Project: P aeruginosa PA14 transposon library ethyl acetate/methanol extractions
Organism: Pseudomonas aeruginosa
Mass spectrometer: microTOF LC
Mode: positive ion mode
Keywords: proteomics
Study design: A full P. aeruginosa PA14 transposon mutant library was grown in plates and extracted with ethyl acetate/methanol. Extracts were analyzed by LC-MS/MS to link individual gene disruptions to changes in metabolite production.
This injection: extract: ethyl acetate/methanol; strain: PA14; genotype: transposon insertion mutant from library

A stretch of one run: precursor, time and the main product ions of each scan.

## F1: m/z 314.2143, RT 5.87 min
(314.216,100%)
(175.063,94%)
(186.057,22%)
(312.197,18%)
(202.085,17%)
(188.067,16%)
(160.074,14%)
(174.057,12%)
(147.073,9%)
(146.060,9%)
(128.986,8%)
(132.044,7%)
(274.138,7%)
(184.082,7%)
(258.146,7%)
(245.104,7%)
(312.351,7%)
(161.043,6%)

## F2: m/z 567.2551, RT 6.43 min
(294.059,100%)
(567.251,35%)
(295.066,21%)
(260.167,16%)
(139.108,14%)
(268.165,13%)
(247.244,12%)
(221.065,12%)
(331.201,12%)
(399.059,11%)
(313.209,11%)
(289.198,11%)
(107.092,10%)
(268.022,10%)
(310.322,9%)
(524.255,9%)
(199.166,9%)
(266.060,9%)

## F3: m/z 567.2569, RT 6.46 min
(294.061,100%)
(567.257,26%)
(295.060,22%)
(266.069,16%)
(135.116,14%)
(523.253,14%)
(123.123,11%)
(213.186,11%)
(127.110,10%)
(511.485,10%)
(240.921,10%)
(381.197,10%)
(265.249,9%)
(439.243,9%)
(93.073,8%)
(287.175,8%)
(491.261,7%)
(97.106,7%)

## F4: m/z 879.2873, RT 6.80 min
(471.105,100%)
(473.101,43%)
(172.115,32%)
(472.104,22%)
(286.038,8%)
(474.105,7%)
(116.056,6%)
(268.021,4%)
(174.112,4%)
(475.097,4%)
(288.026,4%)
(128.140,3%)
(117.058,3%)
(399.035,2%)
(173.117,2%)

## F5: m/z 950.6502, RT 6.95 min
(286.180,100%)
(288.195,64%)
(287.183,21%)
(289.197,12%)

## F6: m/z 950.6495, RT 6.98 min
(286.181,100%)
(288.197,55%)
(287.186,21%)
(289.198,12%)

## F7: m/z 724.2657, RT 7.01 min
(685.438,100%)
(686.442,28%)
(683.229,19%)
(685.233,7%)
(684.242,5%)
(667.202,4%)
(686.243,3%)
(687.434,2%)
(551.321,2%)
(607.393,2%)

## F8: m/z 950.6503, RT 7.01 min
(286.181,100%)
(288.196,61%)
(287.184,17%)
(289.200,14%)

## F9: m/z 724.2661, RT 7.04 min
(685.441,100%)
(686.446,34%)
(683.236,19%)
(685.236,10%)
(667.206,4%)
(684.245,3%)
(551.335,3%)
(703.464,3%)
(383.067,2%)
(607.398,2%)

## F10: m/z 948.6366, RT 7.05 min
(286.182,100%)
(288.197,44%)
(287.183,13%)
(289.197,9%)

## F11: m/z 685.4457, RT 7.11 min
(685.437,100%)
(665.452,1%)
(402.275,1%)
(553.349,1%)
(399.786,1%)
(643.289,1%)
(422.257,1%)
(371.244,1%)
(120.082,1%)
(439.198,1%)
(664.433,1%)

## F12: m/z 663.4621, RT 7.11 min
(495.263,100%)
(551.326,82%)
(439.203,54%)
(383.142,36%)
(607.390,35%)
(496.268,30%)
(552.329,29%)
(608.396,15%)
(440.209,14%)
(327.077,13%)
(384.140,13%)
(553.337,7%)
(497.267,5%)
(363.166,4%)
(609.404,4%)
(328.084,3%)
(206.025,3%)
(305.085,3%)

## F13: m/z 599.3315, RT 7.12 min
(260.167,100%)
(235.041,57%)
(557.359,39%)
(596.393,37%)
(539.448,35%)

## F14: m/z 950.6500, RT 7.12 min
(286.180,100%)
(288.196,75%)
(287.184,25%)
(289.199,16%)

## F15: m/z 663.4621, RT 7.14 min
(495.264,100%)
(439.203,65%)
(551.327,63%)
(383.139,34%)
(496.263,29%)
(607.390,24%)
(552.333,22%)
(440.200,14%)
(327.074,12%)
(608.393,10%)
(307.101,6%)
(384.141,5%)
(553.334,4%)
(328.076,3%)
(497.280,3%)
(441.209,3%)
(609.395,3%)
(147.118,2%)

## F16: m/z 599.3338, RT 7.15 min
(599.327,100%)
(302.186,8%)
(564.151,8%)
(513.128,7%)
(287.174,7%)
(314.203,7%)
(261.165,7%)
(286.181,6%)
(537.385,5%)

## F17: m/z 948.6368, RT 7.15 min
(286.180,100%)
(288.196,48%)
(287.182,12%)
(289.197,7%)

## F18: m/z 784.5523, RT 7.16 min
(122.096,100%)
(123.101,24%)
(124.083,19%)
(495.267,13%)
(551.322,13%)
(663.451,8%)
(129.986,6%)
(561.384,6%)
(781.548,6%)
(146.982,5%)
(314.214,5%)
(607.368,4%)

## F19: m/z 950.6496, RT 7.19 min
(286.180,100%)
(288.195,61%)
(287.183,15%)
(289.199,13%)

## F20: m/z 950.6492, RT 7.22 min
(286.179,100%)
(288.195,90%)
(287.182,17%)
(289.197,14%)

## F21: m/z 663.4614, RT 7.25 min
(495.267,100%)
(439.204,76%)
(551.330,66%)
(383.140,48%)
(552.329,28%)
(607.396,27%)
(496.270,26%)
(440.204,17%)
(608.398,11%)
(384.150,10%)
(327.079,10%)
(497.272,8%)
(553.327,8%)
(609.397,6%)
(307.111,5%)
(441.210,4%)
(328.083,3%)
(663.462,3%)

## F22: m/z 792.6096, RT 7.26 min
(130.160,100%)
(129.110,18%)
(131.167,9%)
(132.099,7%)
(685.433,6%)
(552.349,5%)

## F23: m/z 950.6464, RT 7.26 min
(286.181,100%)
(288.196,77%)
(287.184,29%)
(289.199,16%)

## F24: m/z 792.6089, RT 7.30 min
(130.160,100%)
(129.104,22%)
(124.090,12%)
(131.167,9%)
(687.441,8%)
(131.109,7%)
(260.160,7%)
(439.212,7%)
(685.437,6%)
(607.424,5%)
(130.094,5%)
(473.113,5%)

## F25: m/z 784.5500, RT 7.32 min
(122.097,100%)
(123.096,32%)
(124.089,20%)
(495.269,11%)
(607.402,8%)
(439.220,7%)
(551.335,7%)
(260.168,6%)
(125.103,5%)
(351.376,5%)
(440.199,4%)
(119.141,4%)
(552.316,4%)
(681.399,3%)
(608.378,3%)
(122.010,2%)
(496.253,2%)

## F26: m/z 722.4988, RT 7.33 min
(685.438,100%)
(495.267,38%)
(607.392,27%)
(551.330,26%)
(383.143,18%)
(439.207,18%)
(496.273,15%)
(686.441,15%)
(608.393,14%)
(664.453,14%)
(552.342,10%)
(663.458,8%)
(440.192,6%)
(609.393,6%)
(327.148,4%)
(592.354,4%)
(703.449,4%)
(308.133,4%)

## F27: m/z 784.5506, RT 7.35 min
(122.097,100%)
(124.090,25%)
(123.097,15%)
(495.261,15%)
(552.335,8%)
(608.386,8%)
(439.198,8%)
(607.393,7%)
(551.321,6%)
(261.163,5%)
(147.120,5%)
(227.199,4%)
(452.305,4%)
(663.475,4%)
(782.534,4%)
(440.194,3%)
(781.542,3%)

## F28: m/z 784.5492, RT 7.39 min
(122.096,100%)
(123.093,27%)
(124.087,23%)
(607.389,18%)
(551.317,13%)
(771.665,8%)
(125.087,7%)
(781.630,6%)
(496.274,5%)
(134.012,5%)
(439.186,5%)
(440.213,5%)
(495.293,5%)
(608.385,4%)
(663.424,4%)

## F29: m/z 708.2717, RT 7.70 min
(667.239,100%)
(669.232,47%)
(668.245,28%)
(651.207,22%)
(670.238,12%)
(417.125,10%)
(317.042,9%)
(383.081,9%)
(653.213,9%)
(433.127,9%)
(399.101,7%)
(333.057,7%)
(685.242,7%)
(435.124,6%)
(335.035,6%)
(286.181,5%)
(415.106,5%)
(416.112,5%)

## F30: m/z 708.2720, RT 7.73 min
(667.240,100%)
(669.232,54%)
(668.246,39%)
(651.208,22%)
(417.091,15%)
(383.089,13%)
(286.181,11%)
(385.079,11%)
(333.064,11%)
(495.264,11%)
(317.026,9%)
(559.229,9%)
(595.151,9%)
(670.231,9%)
(299.028,9%)
(653.202,8%)
(334.038,8%)
(260.167,8%)

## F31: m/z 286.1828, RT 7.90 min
(286.184,100%)
(175.064,89%)
(186.058,52%)
(188.071,23%)
(146.060,15%)
(174.056,14%)
(202.087,10%)
(147.070,10%)
(187.058,7%)
(200.078,7%)
(189.076,6%)
(198.092,5%)
(159.070,4%)
(214.084,3%)
(184.080,3%)
(201.083,2%)
(158.065,2%)
(130.067,2%)

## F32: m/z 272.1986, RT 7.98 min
(272.197,100%)
(270.185,33%)
(175.062,29%)
(159.066,28%)
(160.065,19%)
(172.072,15%)
(185.080,13%)
(186.062,11%)
(184.080,8%)
(200.066,7%)
(130.066,7%)
(146.056,6%)
(228.095,6%)
(147.067,6%)
(162.055,6%)
(187.050,6%)
(269.293,5%)
(169.084,5%)

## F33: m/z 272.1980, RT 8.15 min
(272.202,100%)
(270.186,50%)
(184.075,33%)
(188.074,25%)
(159.070,25%)
(185.084,21%)
(172.080,19%)
(175.061,17%)
(160.075,15%)
(158.057,10%)
(146.061,10%)
(174.078,10%)
(270.315,10%)
(186.068,8%)
(163.048,8%)
(200.085,7%)
(173.088,7%)
(128.054,7%)

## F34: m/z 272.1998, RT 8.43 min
(272.198,100%)
(270.186,44%)
(175.063,39%)
(185.082,28%)
(159.069,27%)
(184.073,21%)
(168.086,14%)
(160.068,13%)
(172.079,12%)
(173.078,10%)
(146.048,8%)
(147.068,8%)
(228.087,7%)
(200.080,7%)
(188.073,7%)
(187.113,6%)
(270.310,6%)
(130.064,5%)

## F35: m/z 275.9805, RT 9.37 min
(234.952,100%)
(216.938,28%)
(200.889,17%)
(198.932,14%)
(253.955,13%)
(236.941,12%)
(186.929,11%)
(204.938,11%)
(180.947,10%)
(235.948,10%)
(230.926,10%)
(168.927,9%)
(235.032,9%)
(167.019,8%)
(120.950,8%)
(252.956,5%)
